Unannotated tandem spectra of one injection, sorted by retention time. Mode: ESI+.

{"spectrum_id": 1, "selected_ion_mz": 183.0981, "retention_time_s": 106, "moz": [95.0823, 97.9340, 123.0758, 136.9310, 138.1002, 159.9754, 165.0836, 167.0926, 183.0999], "height": [78, 46, 62, 44, 53, 44, 73, 42, 999]}

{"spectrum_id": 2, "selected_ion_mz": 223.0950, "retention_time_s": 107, "moz": [115.0322, 151.0758, 167.0361, 197.0061, 219.1032], "height": [885, 999, 328, 606, 492]}

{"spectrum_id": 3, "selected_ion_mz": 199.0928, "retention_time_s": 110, "moz": [99.0388, 105.0326, 107.0914, 123.0476, 139.0626, 158.9698, 166.0665, 181.0607, 181.0802, 199.0957], "height": [135, 126, 114, 126, 126, 149, 40, 200, 119, 999]}

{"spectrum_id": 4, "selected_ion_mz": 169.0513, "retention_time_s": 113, "moz": [101.0262, 109.0323, 123.0689, 141.0314, 141.0647, 147.0420, 151.0825, 169.0504], "height": [62, 138, 70, 153, 66, 72, 103, 999]}

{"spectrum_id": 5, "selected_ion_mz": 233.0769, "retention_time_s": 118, "moz": [153.0610, 210.9296, 217.1084, 222.0747, 233.0750], "height": [37, 31, 53, 58, 999]}

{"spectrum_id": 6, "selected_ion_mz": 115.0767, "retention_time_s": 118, "moz": [97.0664, 101.8405, 115.0767], "height": [71, 38, 999]}

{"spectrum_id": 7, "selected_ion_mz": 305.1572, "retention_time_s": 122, "moz": [97.0302, 137.0576, 138.0511, 139.0442, 156.0401, 170.0741, 193.1192, 201.0460, 245.0547, 287.1122, 302.9954, 303.0561, 305.1560], "height": [23, 33, 34, 33, 39, 37, 26, 35, 18, 23, 13, 25, 999]}

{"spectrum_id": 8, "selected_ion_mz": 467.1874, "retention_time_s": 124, "moz": [225.1702, 235.0685, 241.0853, 255.1571, 261.1164, 267.1282, 269.1245, 281.1470, 287.1448, 291.9386, 297.0443, 302.0718, 314.2280, 322.1062, 330.9763, 333.0944, 333.1196, 338.0646, 355.1202, 412.1025, 445.0745, 449.1828, 450.1817, 465.0896, 465.3376, 467.1871], "height": [34, 41, 34, 59, 21, 37, 10, 16, 41, 13, 34, 63, 25, 28, 14, 22, 45, 15, 35, 26, 31, 63, 31, 20, 19, 999]}

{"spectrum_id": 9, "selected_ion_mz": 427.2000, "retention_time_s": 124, "moz": [159.1310, 161.0981, 165.0868, 167.0763, 171.1016, 175.0748, 175.1141, 193.0991, 199.1135, 203.0981, 215.0455, 217.1180, 220.1084, 221.1239, 229.1141, 247.1347, 263.0658, 265.0378, 265.1002, 265.1399, 266.1402, 273.0539, 277.0331, 292.0743, 295.0505, 313.1068, 367.0818, 425.1112], "height": [146, 127, 81, 156, 127, 86, 53, 139, 160, 220, 132, 79, 115, 91, 120, 141, 120, 115, 228, 999, 31, 151, 69, 129, 153, 93, 72, 86]}

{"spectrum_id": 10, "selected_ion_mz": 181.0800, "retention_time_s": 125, "moz": [141.0900, 164.0801, 165.0871, 181.0812], "height": [167, 162, 276, 999]}

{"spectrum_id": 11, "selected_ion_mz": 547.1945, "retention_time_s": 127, "moz": [203.0390, 233.0626, 233.0854, 234.0786, 235.0879, 235.9554, 249.0742, 269.0775, 293.1135, 293.9322, 311.2574, 331.1136, 336.7849, 336.9878, 337.1040, 338.0322, 338.1070, 339.0947, 348.0142, 355.1516, 361.0857, 365.1323, 369.0968, 383.0957, 389.1190, 408.0471, 415.1475, 545.1516], "height": [35, 114, 88, 31, 24, 20, 31, 24, 23, 31, 34, 26, 49, 18, 999, 33, 306, 30, 40, 36, 17, 29, 31, 17, 21, 24, 30, 24]}

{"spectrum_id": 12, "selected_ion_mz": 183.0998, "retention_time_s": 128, "moz": [97.0606, 97.9698, 120.1239, 123.0440, 127.1514, 137.0870, 138.1027, 140.9426, 153.0524, 154.0392, 159.9733, 165.0600, 165.1245, 170.0625, 177.9748], "height": [417, 999, 493, 860, 430, 885, 759, 619, 822, 885, 569, 303, 518, 404, 480]}

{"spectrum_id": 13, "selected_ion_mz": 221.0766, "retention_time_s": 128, "moz": [141.0848, 166.9281, 175.0829, 194.9994, 211.0759, 221.0729], "height": [49, 126, 137, 181, 107, 999]}

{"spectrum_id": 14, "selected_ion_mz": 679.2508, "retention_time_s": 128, "moz": [239.0902, 243.1016, 269.0984, 287.1749, 295.0566, 313.1473, 319.2016, 337.0413, 337.1036, 338.0012, 338.0630, 338.0969, 339.1063, 358.1272, 365.1335, 366.0877, 366.1342, 367.1386, 369.1150, 403.0867, 412.1203, 413.2840, 442.7916, 446.1414, 509.0409, 533.0466, 535.1277, 539.1589], "height": [15, 14, 14, 15, 14, 12, 12, 34, 606, 15, 30, 137, 31, 19, 999, 74, 193, 76, 11, 13, 12, 21, 12, 14, 13, 13, 11, 23]}

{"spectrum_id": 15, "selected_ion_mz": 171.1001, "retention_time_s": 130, "moz": [147.9928], "height": [999]}

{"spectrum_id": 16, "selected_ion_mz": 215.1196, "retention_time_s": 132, "moz": [95.0523, 108.0492, 128.1203, 151.0812, 153.2024, 155.0721, 164.0844, 167.0710, 181.0785, 199.0957, 208.9980], "height": [250, 214, 551, 347, 87, 219, 306, 255, 285, 999, 316]}

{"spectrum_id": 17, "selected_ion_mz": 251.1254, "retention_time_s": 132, "moz": [105.0171, 191.0645, 205.0760, 215.1088, 219.0265, 219.0655, 220.0721, 231.0681], "height": [999, 459, 471, 895, 471, 517, 138, 459]}

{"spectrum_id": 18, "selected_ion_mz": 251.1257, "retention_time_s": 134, "moz": [133.0822, 135.0811, 173.0281, 173.0670, 213.0394, 215.1198, 237.0270, 251.1231], "height": [43, 87, 52, 43, 61, 71, 47, 999]}

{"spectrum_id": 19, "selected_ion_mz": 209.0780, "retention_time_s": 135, "moz": [99.0417, 133.0777, 149.0649, 165.0494, 178.0684, 179.0337, 193.1117, 194.0599, 209.0766], "height": [151, 146, 405, 131, 230, 99, 131, 361, 999]}

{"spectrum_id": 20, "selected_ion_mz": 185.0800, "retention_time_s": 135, "moz": [125.0591, 125.0914, 153.0591, 169.0864, 181.9525], "height": [694, 999, 860, 846, 874]}

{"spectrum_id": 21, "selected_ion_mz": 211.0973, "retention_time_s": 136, "moz": [99.0533, 100.0503, 105.0355, 105.0726, 106.0222, 109.0249, 129.0972, 133.1042, 149.0611, 149.8116, 150.0669, 151.1173, 153.0891, 158.9811, 165.1026, 169.1096, 195.0602, 211.1003], "height": [131, 140, 360, 169, 163, 47, 70, 83, 999, 47, 112, 108, 108, 70, 104, 165, 53, 688]}

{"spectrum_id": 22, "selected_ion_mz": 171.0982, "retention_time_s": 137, "moz": [125.0819, 153.0915, 155.0746, 169.0601], "height": [350, 999, 432, 410]}

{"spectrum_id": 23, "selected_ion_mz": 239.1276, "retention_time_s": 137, "moz": [83.0880, 106.0189, 106.0356, 109.0688, 149.0396, 163.0727, 163.1108, 194.0576, 198.0770, 199.0561, 203.1932, 215.0640, 221.0683, 221.1121, 222.0739, 223.0989], "height": [87, 155, 99, 197, 120, 999, 108, 155, 51, 117, 180, 153, 168, 290, 138, 150]}

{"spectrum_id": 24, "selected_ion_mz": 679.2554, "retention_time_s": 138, "moz": [165.0739, 243.0617, 243.1035, 274.0639, 277.8038, 280.0017, 284.0972, 307.1216, 327.1072, 337.0138, 337.1018, 337.8819, 338.1051, 339.0676, 339.0851, 339.1105, 365.0095, 365.0534, 365.1339, 366.0918, 366.1374, 367.1141, 367.1487, 409.1570, 437.1028, 481.1566, 485.1392, 515.5835], "height": [11, 22, 11, 21, 11, 15, 13, 13, 17, 17, 500, 13, 110, 14, 14, 30, 27, 53, 999, 14, 244, 26, 33, 12, 13, 16, 12, 12]}

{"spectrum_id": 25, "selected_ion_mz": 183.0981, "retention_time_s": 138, "moz": [107.0548, 124.0642, 141.9684, 147.0783, 157.0005, 159.9640, 165.0822, 179.9770, 183.0988], "height": [105, 92, 84, 159, 45, 320, 109, 56, 999]}

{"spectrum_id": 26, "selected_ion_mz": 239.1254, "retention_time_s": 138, "moz": [89.0611, 91.0530, 105.0383, 111.0812, 117.0847, 149.1048, 153.0872, 156.9953, 163.0383, 163.0731, 181.0674, 205.1217, 212.9851, 223.0221, 223.1238, 233.0484], "height": [425, 165, 404, 234, 276, 372, 244, 213, 229, 999, 255, 191, 356, 191, 654, 324]}

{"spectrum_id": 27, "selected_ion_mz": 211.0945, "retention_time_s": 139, "moz": [93.0697, 95.0328, 95.0510, 95.0810, 99.0439, 105.0193, 143.9977, 149.0257, 149.0597, 150.0559, 150.0949, 151.1095, 153.0869, 165.0915, 169.0645, 169.1166, 170.1285, 175.1192, 193.0990, 193.1211, 194.0500, 201.0488], "height": [100, 160, 200, 127, 331, 137, 160, 110, 999, 204, 80, 478, 267, 184, 204, 150, 107, 170, 174, 314, 190, 117]}

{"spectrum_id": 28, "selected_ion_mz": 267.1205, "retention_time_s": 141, "moz": [149.0577, 168.1090, 185.1371, 198.0222, 206.0867, 207.0311, 209.0844, 209.1161, 217.0763, 219.0955, 239.0826, 249.0819, 250.1095, 251.0893, 251.2215, 261.0658, 263.0241, 265.1546, 267.1202], "height": [121, 180, 72, 121, 237, 111, 272, 64, 136, 106, 131, 119, 99, 92, 87, 213, 89, 124, 999]}

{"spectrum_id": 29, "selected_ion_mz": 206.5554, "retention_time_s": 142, "moz": [95.0863, 100.0521, 106.0352, 109.0944, 123.0696, 124.1053, 135.0983, 146.9644, 149.0886, 159.0958, 196.9959, 199.0471], "height": [441, 493, 779, 999, 895, 558, 791, 337, 584, 791, 661, 182]}

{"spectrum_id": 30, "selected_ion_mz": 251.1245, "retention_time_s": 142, "moz": [179.0295, 198.9511, 215.1357, 230.0922, 234.0876, 235.0966, 247.0552], "height": [393, 605, 484, 383, 999, 736, 313]}

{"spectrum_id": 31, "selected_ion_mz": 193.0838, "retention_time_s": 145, "moz": [153.0352, 193.0829], "height": [271, 999]}

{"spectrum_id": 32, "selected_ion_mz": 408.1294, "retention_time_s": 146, "moz": [94.0659, 106.0203, 106.0302, 107.0300, 113.0552, 124.0266, 127.0348, 208.0376, 211.0954, 211.1264, 215.0312, 221.0857, 233.0734, 237.0887, 239.0355, 251.0865, 258.0581, 265.1291, 267.1368, 268.0847, 275.0405, 275.0570, 340.2158, 353.0251, 370.1540, 374.1922, 375.2031, 406.2018], "height": [999, 583, 606, 488, 797, 738, 666, 666, 701, 428, 583, 476, 654, 606, 571, 726, 583, 738, 428, 690, 464, 452, 452, 583, 713, 678, 440, 987]}

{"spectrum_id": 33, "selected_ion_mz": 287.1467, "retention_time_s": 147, "moz": [93.0730, 105.0069, 149.0660, 163.0733, 167.0687, 168.0710, 171.1078, 179.1092, 193.0849, 193.1178, 195.0952, 211.0367, 211.0732, 211.1019, 211.1344, 213.1189, 214.1027, 223.0001, 233.0854, 234.0712, 243.1259, 246.0789, 252.1048, 261.0819, 263.0633, 268.1665, 285.1560, 287.1460], "height": [134, 143, 131, 339, 608, 96, 202, 143, 114, 205, 257, 117, 181, 216, 111, 999, 175, 123, 96, 143, 146, 202, 152, 129, 184, 99, 152, 365]}

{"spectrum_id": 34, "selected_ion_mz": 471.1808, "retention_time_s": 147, "moz": [172.0399, 185.0439, 197.0602, 201.0341, 209.0855, 225.1118, 227.0810, 231.0141, 234.0936, 239.0666, 241.0988, 243.0884, 259.0732, 260.1024, 261.0923, 261.1121, 283.1337, 283.1588, 299.1830, 300.0546, 326.0123, 337.1193, 339.2160, 379.1486, 441.1474, 469.1304, 469.1982, 471.1811], "height": [55, 60, 50, 54, 84, 111, 85, 49, 81, 62, 63, 48, 57, 76, 91, 111, 76, 96, 70, 71, 74, 97, 54, 62, 55, 106, 57, 999]}

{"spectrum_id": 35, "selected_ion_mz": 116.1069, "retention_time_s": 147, "moz": [116.0825, 116.1096, 116.1364], "height": [175, 999, 41]}

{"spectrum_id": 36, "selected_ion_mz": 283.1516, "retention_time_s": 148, "moz": [95.0847, 97.0627, 111.0831, 113.1420, 122.0724, 139.1165, 149.0558, 156.0927, 160.9701, 165.1753, 167.1474, 213.1883, 214.0776, 224.1377, 237.1215, 243.0682, 245.1204, 246.1337, 247.2426, 265.0624, 265.1346, 265.2276, 265.2481, 266.1448, 271.0789, 279.0620, 281.1440, 283.1512], "height": [35, 29, 41, 26, 32, 67, 29, 39, 29, 36, 35, 32, 31, 27, 31, 27, 35, 25, 119, 26, 83, 25, 24, 27, 30, 28, 51, 999]}

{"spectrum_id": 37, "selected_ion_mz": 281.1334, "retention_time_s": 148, "moz": [85.1047, 86.0365, 117.1005, 123.0857, 135.1224, 139.0965, 156.9799, 157.1309, 163.0421, 167.1393, 169.0953, 175.0732, 179.1084, 181.9938, 186.0217, 191.1913, 192.9794, 203.1059, 205.1236, 217.1850, 223.1189, 237.0475, 263.1145, 265.1119, 265.1380, 265.2536, 279.1046, 281.1324], "height": [60, 72, 56, 55, 73, 52, 62, 63, 59, 77, 76, 61, 119, 56, 50, 58, 72, 51, 60, 57, 66, 51, 70, 75, 196, 92, 117, 999]}

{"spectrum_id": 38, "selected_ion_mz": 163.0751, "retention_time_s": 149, "moz": [105.0348, 107.0449, 118.9880, 145.1045, 163.0716], "height": [419, 83, 100, 69, 999]}

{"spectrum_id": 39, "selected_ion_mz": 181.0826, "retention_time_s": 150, "moz": [122.0822, 131.9926, 135.1210, 137.0981, 141.9503, 159.9355, 159.9614, 163.0632, 181.0836], "height": [78, 135, 123, 118, 88, 165, 193, 113, 999]}

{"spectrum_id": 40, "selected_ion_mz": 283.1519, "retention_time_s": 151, "moz": [95.0871, 111.0829, 115.0794, 125.0880, 148.0578, 149.1212, 149.1389, 153.1233, 165.0608, 167.0746, 169.1221, 171.1326, 181.1977, 185.1465, 198.0224, 199.2032, 209.1854, 213.1817, 227.1819, 239.0971, 247.2314, 265.1080, 265.1495, 265.2415, 266.2674, 281.0167, 281.1345, 283.1523], "height": [49, 94, 51, 53, 57, 42, 41, 45, 52, 49, 44, 46, 39, 59, 62, 47, 56, 39, 39, 47, 49, 42, 71, 59, 39, 42, 91, 999]}

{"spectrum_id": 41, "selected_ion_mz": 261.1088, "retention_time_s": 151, "moz": [143.1049, 161.0740, 163.1181, 179.1076, 181.1212, 188.1467, 203.0876, 209.1126, 221.1161, 224.9497, 225.0379, 227.1283, 245.1543, 261.1058], "height": [34, 53, 32, 24, 33, 46, 43, 50, 63, 45, 35, 124, 32, 999]}

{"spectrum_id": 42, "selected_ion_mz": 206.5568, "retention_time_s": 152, "moz": [105.0377, 137.1317, 149.0696, 151.1120, 160.9774, 165.0945, 165.1253, 197.0127], "height": [999, 172, 354, 372, 445, 472, 409, 381]}

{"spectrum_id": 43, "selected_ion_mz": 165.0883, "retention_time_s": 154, "moz": [84.9441, 102.9763, 107.0503, 147.0564], "height": [402, 706, 463, 999]}

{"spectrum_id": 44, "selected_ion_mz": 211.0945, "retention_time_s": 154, "moz": [95.0871, 100.0523, 104.9984, 105.0338, 123.0460, 149.0593, 149.9642, 150.0551, 153.0585, 165.0731, 193.0697, 193.1156], "height": [145, 261, 112, 127, 159, 999, 58, 442, 145, 185, 159, 344]}

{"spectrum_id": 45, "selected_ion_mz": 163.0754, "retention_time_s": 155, "moz": [105.0358, 153.0572, 163.0729], "height": [450, 146, 999]}

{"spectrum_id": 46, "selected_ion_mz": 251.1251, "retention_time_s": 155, "moz": [127.8354, 140.1173, 160.9978, 165.0283, 168.1011, 192.1056, 206.1159, 211.0838, 213.1060, 214.1217, 223.1199, 231.1397, 232.1302, 233.1256, 233.1604, 235.2068, 241.0457, 251.1264], "height": [92, 90, 52, 101, 34, 97, 103, 62, 103, 121, 120, 133, 131, 103, 90, 88, 120, 999]}

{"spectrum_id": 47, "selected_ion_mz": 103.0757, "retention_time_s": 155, "moz": [98.5560, 103.0761], "height": [50, 999]}

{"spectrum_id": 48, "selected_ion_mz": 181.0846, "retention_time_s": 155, "moz": [95.0452, 105.0367, 108.0881, 123.0445, 123.0710, 138.0345, 141.9585, 152.8033, 155.0730, 155.8107, 157.9724, 163.1019, 175.0942, 177.0346, 181.0821], "height": [104, 71, 64, 118, 64, 74, 140, 38, 161, 33, 67, 97, 33, 24, 999]}

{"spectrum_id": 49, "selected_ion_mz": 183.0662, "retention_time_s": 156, "moz": [95.0512, 123.0434, 124.0456, 137.0853, 140.0585, 155.0266, 155.0716, 156.0743, 159.9422, 159.9666, 165.1465, 183.0676], "height": [76, 320, 58, 44, 117, 62, 299, 31, 35, 49, 70, 999]}

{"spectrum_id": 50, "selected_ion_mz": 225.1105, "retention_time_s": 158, "moz": [84.0788, 105.0358, 109.0775, 119.0883, 121.0325, 125.0817, 135.1205, 143.0688, 143.1131, 150.0936, 155.0664, 166.1225, 181.1197, 190.1324, 191.1548, 207.1312, 208.1023, 208.1293, 209.1244, 211.1047, 225.1113], "height": [93, 87, 124, 52, 59, 102, 104, 100, 117, 82, 70, 70, 159, 78, 78, 50, 91, 117, 117, 98, 999]}

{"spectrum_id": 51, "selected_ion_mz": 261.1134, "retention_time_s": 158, "moz": [104.0916, 132.1052, 160.9797, 178.9708, 181.0302, 195.0779, 205.0563, 206.9997, 221.0582, 223.0747, 227.1288, 234.0492, 234.1021, 237.0737, 242.1474, 251.0455, 251.1427, 259.0854, 261.1102], "height": [67, 81, 92, 72, 55, 95, 67, 65, 101, 113, 76, 62, 117, 90, 104, 74, 60, 44, 999]}

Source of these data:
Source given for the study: environmental samples
Acquired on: maXis
Setting: semi-arid steppe facility
Treatment: cadaver decomposition
Material: soil swab near human cadaver
Method: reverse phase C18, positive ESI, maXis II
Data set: Postmortem interval prediction using metabolomics - Soil samples during body decomposition
